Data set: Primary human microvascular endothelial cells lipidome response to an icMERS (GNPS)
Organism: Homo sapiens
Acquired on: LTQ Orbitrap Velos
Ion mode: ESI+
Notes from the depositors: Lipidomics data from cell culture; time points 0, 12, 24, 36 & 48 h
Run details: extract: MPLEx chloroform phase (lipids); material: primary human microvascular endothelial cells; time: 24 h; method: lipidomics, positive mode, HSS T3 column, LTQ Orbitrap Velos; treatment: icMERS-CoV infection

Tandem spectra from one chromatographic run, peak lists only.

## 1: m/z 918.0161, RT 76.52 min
m/z (Th) = 590.7443 591.6530 605.8177 619.7242 680.8647 884.2114 887.2337 900.4489 901.2066 902.1796
Intensity = 12 9 13 8 9 9 8 15 42 100

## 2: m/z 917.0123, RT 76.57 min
m/z (Th) = 617.7001 881.9652 899.1373 900.0263
Intensity = 5 7 36 100

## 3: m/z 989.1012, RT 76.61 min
m/z (Th) = 356.3774 605.6595 633.4396 687.6097 689.6622 834.8804 926.1697 970.6220 971.2480 972.0901
Intensity = 15 7 15 7 22 7 12 9 30 100

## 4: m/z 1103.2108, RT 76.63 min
m/z (Th) = 1067.3157 1068.2897 1085.3160 1086.3259
Intensity = 14 7 100 5

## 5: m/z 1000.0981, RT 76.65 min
m/z (Th) = 646.6642 760.5616 903.0919 928.3469 965.2177 966.1537 970.0551 981.9846 983.1688 984.1360
Intensity = 4 5 5 6 11 25 5 5 58 100

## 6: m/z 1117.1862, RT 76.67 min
m/z (Th) = 1029.1053 1032.2131 1047.1971 1052.1105 1064.2064 1068.0986 1082.2134 1099.3859 1100.1230 1117.1722
Intensity = 9 7 7 32 13 11 38 41 12 100

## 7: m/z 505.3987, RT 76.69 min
m/z (Th) = 91.1267 93.1032 291.1772 309.3655 316.9852 392.9915 394.9951 476.4942 495.9642
Intensity = 71 82 100 76 86 86 97 97 87

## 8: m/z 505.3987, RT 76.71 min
m/z (Th) = 193.1835 231.2240 294.9770 419.1499 428.2102 445.4865 463.6811 487.2963 488.2379 497.4825
Intensity = 21 17 15 15 17 27 15 100 58 18

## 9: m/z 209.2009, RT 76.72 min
m/z (Th) = 139.1791 149.1655 167.0672 182.2204 191.1081
Intensity = 17 100 58 14 86

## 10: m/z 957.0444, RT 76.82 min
m/z (Th) = 95.0856 97.1011 109.1012 123.1170 137.1327 151.1490 184.0710 316.8215 939.0165 957.0422
Intensity = 7 6 8 7 4 3 3 3 4 100

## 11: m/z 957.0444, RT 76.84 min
m/z (Th) = 922.1459 939.1805 940.1230
Intensity = 21 27 100

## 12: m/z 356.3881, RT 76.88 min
m/z (Th) = 315.3326 339.3792 340.0697
Intensity = 5 100 5

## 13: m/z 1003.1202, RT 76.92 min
m/z (Th) = 245.9349 653.6496 715.6442 915.3351 941.9850 959.0505 967.2571 968.1045 985.3209 986.0980
Intensity = 15 15 13 17 17 15 27 15 81 100

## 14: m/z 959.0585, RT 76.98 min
m/z (Th) = 352.3943 632.7072 646.7227 647.7260 650.7211 941.0499 942.0535 959.0607
Intensity = 1 1 10 4 1 4 3 100

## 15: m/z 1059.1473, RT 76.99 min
m/z (Th) = 107.8718 201.1276 259.7428 424.0804 599.2956 659.6301 771.5807 772.4604 975.0165
Intensity = 53 100 68 64 61 64 71 69 72

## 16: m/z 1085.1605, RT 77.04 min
m/z (Th) = 97.1007 111.1165 283.3501 473.6500 502.5880 510.5482 1011.1530
Intensity = 100 75 56 72 63 56 93

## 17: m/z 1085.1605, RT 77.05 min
m/z (Th) = 1011.2603 1032.1896 1050.0967 1067.3243 1068.3019
Intensity = 6 17 100 15 36

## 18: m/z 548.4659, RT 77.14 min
m/z (Th) = 93.0712 101.9626 256.8149 264.2646 282.2731 310.3474 311.2300 490.3351
Intensity = 16 16 16 23 20 18 18 100

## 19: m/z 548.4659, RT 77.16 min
m/z (Th) = 179.1952 436.7040 472.6562 474.3766 478.7348 490.4551 491.4923 520.8215 530.6249 531.5707
Intensity = 14 12 10 9 15 96 13 10 100 50

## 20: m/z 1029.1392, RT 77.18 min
m/z (Th) = 689.0157 971.2113 994.3535 999.1887 1011.3176 1012.2238
Intensity = 5 8 8 4 35 100

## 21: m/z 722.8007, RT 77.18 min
m/z (Th) = 356.3885 357.3916 358.3947
Intensity = 52 100 46

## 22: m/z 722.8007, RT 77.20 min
m/z (Th) = 357.4175 358.4120 705.4573 722.8106
Intensity = 100 46 14 5

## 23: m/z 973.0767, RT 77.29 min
m/z (Th) = 300.2861 538.7723 627.5158 871.0256 913.3513 938.1240 939.2349 943.1266 955.1520 956.2292
Intensity = 15 10 16 9 18 30 30 16 55 100

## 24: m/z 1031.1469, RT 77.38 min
m/z (Th) = 372.3889 407.9188 647.0840 672.8297 967.8447 996.0564 1007.8683 1011.7793 1013.2307 1014.2171
Intensity = 7 6 5 6 5 7 5 7 40 100

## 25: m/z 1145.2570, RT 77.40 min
m/z (Th) = 551.5094 893.8585 1051.4683 1089.5927 1096.2880 1109.2893 1110.3600 1127.3364 1128.2228 1145.2709
Intensity = 6 8 6 17 7 22 9 100 10 96

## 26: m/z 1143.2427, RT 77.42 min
m/z (Th) = 522.1970 568.7716 856.9247 891.7631 1069.4087 1087.2727 1090.3037 1108.4298 1125.3684 1126.3759
Intensity = 10 10 10 36 13 22 15 38 100 56

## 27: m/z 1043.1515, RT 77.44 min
m/z (Th) = 517.5912 594.5037 773.3576 944.2462 1007.2253 1008.2972 1011.3354 1024.5907 1025.2909 1026.2878
Intensity = 8 8 7 8 12 56 9 32 95 100

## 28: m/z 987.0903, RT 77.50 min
m/z (Th) = 631.7537 659.7140 687.6744 968.5364 969.3767 970.1843
Intensity = 7 6 7 12 34 100

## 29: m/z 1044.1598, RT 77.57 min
m/z (Th) = 328.3997 356.3868 539.5799 634.9268 957.0673 989.1896 1009.3096 1010.3746 1027.2489 1028.1865
Intensity = 9 15 11 13 10 11 9 14 100 67

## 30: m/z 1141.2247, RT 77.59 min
m/z (Th) = 367.2928 1049.6926 1081.1310 1085.2159 1088.2754 1105.2274 1106.1851 1107.1191 1123.1726 1124.2793
Intensity = 5 5 9 6 6 5 82 5 42 100

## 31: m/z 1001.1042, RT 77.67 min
m/z (Th) = 653.5894 941.7148 966.1940 967.4403 982.4323 983.1021 984.1505
Intensity = 5 4 16 5 5 29 100

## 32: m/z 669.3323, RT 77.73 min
m/z (Th) = 295.2608 311.3258 339.9637 550.8448 552.6210 637.2217 650.6968 651.6370 652.4341
Intensity = 73 4 39 10 35 6 18 29 100

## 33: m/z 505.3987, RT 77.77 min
m/z (Th) = 130.1052 323.0318 382.1583 393.0173 406.2979 447.2002 469.4182 487.5814 488.3613 496.8619
Intensity = 12 17 14 17 15 16 13 100 35 24

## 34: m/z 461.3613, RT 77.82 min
m/z (Th) = 99.1333 113.1173 141.1105 148.9820 155.1857 289.1178 303.1829 307.3004 321.2118 443.3828
Intensity = 57 12 86 14 56 100 79 36 34 6

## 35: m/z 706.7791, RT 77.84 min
m/z (Th) = 282.3333 339.3917 538.6735 548.7117 576.7618 577.7556 578.7422 594.7687 618.7925 662.9259
Intensity = 43 6 18 30 100 21 25 22 11 6

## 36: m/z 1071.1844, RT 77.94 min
m/z (Th) = 295.1210 801.7380 885.1425 973.7330 1036.2035 1039.5688 1040.9895 1052.4155 1053.4905 1054.2352
Intensity = 7 5 6 8 9 5 6 7 58 100

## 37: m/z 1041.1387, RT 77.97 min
m/z (Th) = 788.7685 789.5806 869.9289 943.2383 956.4284 999.1265 1006.2526 1023.1978 1024.2505
Intensity = 7 6 4 15 5 4 17 52 100

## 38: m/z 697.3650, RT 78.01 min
m/z (Th) = 305.3602 311.3888 340.1304 550.6072 566.8589 580.7921 637.6511 661.8228 678.9432 680.2596
Intensity = 25 13 31 6 5 22 8 5 23 100

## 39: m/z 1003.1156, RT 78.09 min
m/z (Th) = 649.8081 655.8434 800.1090 837.4239 913.8407 942.2817 944.7836 969.8542 985.1091 986.1199
Intensity = 9 7 10 13 8 9 9 9 66 100

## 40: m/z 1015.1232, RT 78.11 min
m/z (Th) = 631.8782 687.8593 701.8485 899.1373 916.0074 936.7617 976.2999 980.2527 997.1624 998.1938
Intensity = 11 15 7 7 8 7 7 10 38 100

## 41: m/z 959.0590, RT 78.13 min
m/z (Th) = 603.8368 646.8678 647.8282 659.6101 687.7582 924.0114 941.3703 942.2068
Intensity = 7 6 4 8 6 5 24 100

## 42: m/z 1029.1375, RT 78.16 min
m/z (Th) = 1011.3222 1012.1567
Intensity = 37 100

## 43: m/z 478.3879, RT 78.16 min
m/z (Th) = 102.1274 167.9935 263.9010 281.9113 304.9041 322.9143 360.8388 418.8585 419.8523
Intensity = 25 25 13 4 25 24 55 5 100

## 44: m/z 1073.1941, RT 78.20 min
m/z (Th) = 338.2563 624.9654 714.0714 717.9044 952.4185 979.1577 1054.1191 1055.4471 1056.2590
Intensity = 7 6 4 5 6 8 6 47 100

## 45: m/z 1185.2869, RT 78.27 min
m/z (Th) = 723.8215 856.0776 946.1901 1127.2937 1130.0380 1132.4457 1150.4891 1167.3147 1168.2622 1170.9789
Intensity = 11 9 9 14 10 32 23 77 100 19

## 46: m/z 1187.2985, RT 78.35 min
m/z (Th) = 510.6643 514.7540 538.5143 1128.4509 1132.2977 1134.2468 1151.6925 1169.3842 1170.3116 1187.3057
Intensity = 5 5 4 5 5 5 6 100 34 86

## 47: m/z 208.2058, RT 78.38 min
m/z (Th) = 207.1949 208.1460 208.1694 208.2059 208.2459
Intensity = 1 1 25 100 1

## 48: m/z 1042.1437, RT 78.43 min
m/z (Th) = 552.6665 687.7230 715.5938 832.7742 987.5839 1006.8760 1008.1851 1009.2971 1025.3838 1026.2178
Intensity = 5 10 8 4 5 6 26 5 51 100

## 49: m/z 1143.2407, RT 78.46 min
m/z (Th) = 1125.2678 1126.3269
Intensity = 6 100

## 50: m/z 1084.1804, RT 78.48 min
m/z (Th) = 211.1295 832.9894 987.2184 1009.3997 1041.6261 1049.4510 1050.4929 1052.3441 1067.3131 1068.3668
Intensity = 5 7 5 5 5 5 20 6 53 100

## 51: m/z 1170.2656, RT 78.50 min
m/z (Th) = 1115.1680 1118.5259 1136.3262 1153.4126 1154.3250
Intensity = 5 4 18 16 100

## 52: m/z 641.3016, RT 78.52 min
m/z (Th) = 267.2595 340.0688 524.7822 622.8654 624.3253
Intensity = 51 18 7 8 100

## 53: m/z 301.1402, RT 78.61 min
m/z (Th) = 124.8614 165.9767 240.2323 245.0781 256.8045 259.8141 276.8169 277.8270 282.3153 301.1409
Intensity = 1 1 7 2 1 2 3 3 5 100

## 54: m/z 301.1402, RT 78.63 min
m/z (Th) = 115.1495 173.1687 201.2456 217.1702 241.2676 255.2533 273.1542 282.3297 283.3135 284.1001
Intensity = 8 7 8 7 22 7 9 100 63 25

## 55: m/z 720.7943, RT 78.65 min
m/z (Th) = 338.3932 339.3953 356.4110 566.6718 632.7996 633.8083
Intensity = 22 4 5 100 22 8

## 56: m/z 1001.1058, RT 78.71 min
m/z (Th) = 356.3799 521.7729 645.9212 787.0208 955.2910 983.1796 984.1348
Intensity = 4 4 5 4 6 66 100

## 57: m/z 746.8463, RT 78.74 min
m/z (Th) = 746.4645 746.5604 746.6054 746.8472 747.1127 747.1726
Intensity = 1 1 1 100 1 1

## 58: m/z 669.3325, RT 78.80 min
m/z (Th) = 295.3033 340.0478 436.0593 534.5716 550.7955 552.7425 609.7346 650.9838 652.1813
Intensity = 75 23 4 5 5 23 5 27 100

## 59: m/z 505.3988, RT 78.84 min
m/z (Th) = 133.1143 283.6892 393.3892 423.4308 431.3912 445.7953 463.4642 478.6943 487.5026 488.4721
Intensity = 12 21 18 12 15 26 15 22 100 57

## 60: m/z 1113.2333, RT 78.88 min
m/z (Th) = 295.3328 643.6907 860.6273 1006.0657 1056.3011 1057.8118 1078.4084 1094.5238 1095.3605 1096.2834
Intensity = 6 7 6 15 8 6 16 10 59 100
